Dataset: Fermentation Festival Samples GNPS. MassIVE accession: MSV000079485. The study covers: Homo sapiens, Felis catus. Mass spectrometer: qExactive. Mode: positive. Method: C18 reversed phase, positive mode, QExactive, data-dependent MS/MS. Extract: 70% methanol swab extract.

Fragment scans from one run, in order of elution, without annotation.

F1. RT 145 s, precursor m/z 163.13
145.0841 32
139.9821 100
131.0491 7
116.9664 23
103.0545 3

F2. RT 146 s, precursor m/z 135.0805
135.0804 70
119.0857 5
117.0699 9
109.0649 4
107.0858 100
107.0495 7
105.0704 11

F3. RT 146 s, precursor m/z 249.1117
249.1117 100
231.1010 11
221.1169 6
216.0781 4
204.0780 12
199.0753 4
189.0909 15
187.0752 26
171.0803 5
161.0958 10
159.0803 27
157.0647 6
131.0856 11
129.0700 7

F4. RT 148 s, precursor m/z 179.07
179.0702 100
161.0956 9
161.0596 62
151.0752 12
147.0439 87
137.0960 6
137.0598 8
133.1011 17
133.0648 20
123.0443 7
119.0857 8
119.0493 25
105.0702 16
105.0338 34

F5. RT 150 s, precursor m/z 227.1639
209.1533 31
191.1428 18
173.1324 13
169.1221 12
151.1116 57
149.1323 17
133.1011 17
127.1118 32
127.0754 9
125.0962 15
123.0805 37
121.1012 11
109.1014 100
107.0858 10

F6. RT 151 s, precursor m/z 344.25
326.0971 3
231.1701 8
213.1596 14
185.1646 100
182.0527 34
181.0493 22
156.0735 2
140.0464 2
132.1020 4
100.1125 7

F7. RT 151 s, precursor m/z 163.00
151.0696 5
145.0842 100
142.0645 3
139.9820 64
131.0491 2
118.0732 2
116.9663 12

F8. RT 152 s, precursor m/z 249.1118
249.1117 100
231.1012 12
221.1168 5
216.0778 4
204.0778 13
199.0751 4
189.0908 14
187.0751 25
171.0801 6
161.0958 8
159.0802 27
157.0646 6
131.0855 10
129.0699 7

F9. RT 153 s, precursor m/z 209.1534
209.1532 35
191.1427 23
177.0545 14
173.1323 22
153.0911 17
151.1116 93
149.1324 24
149.0597 15
135.0803 15
133.1012 43
123.0805 100
121.1013 18
109.1014 28
107.0858 17

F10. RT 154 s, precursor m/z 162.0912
162.0910 36
160.0750 3
151.0697 12
144.0806 100
143.0728 2
142.0643 7
138.9858 14
117.0700 3
115.9701 4

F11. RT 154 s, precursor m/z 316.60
249.1117 100
229.0382 15
224.0696 19
219.1013 18
189.0066 14
187.0751 20
183.1012 15
170.9962 18
167.0702 25
158.9961 13
128.9859 24
116.9863 17
110.9754 18
107.0493 22

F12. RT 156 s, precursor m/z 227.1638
209.1535 22
191.1427 12
173.1324 9
153.0907 8
151.1116 33
149.1325 7
135.0804 6
133.1012 12
127.1116 6
125.0961 100
123.0805 22
121.1014 6
109.1014 21
107.0857 7
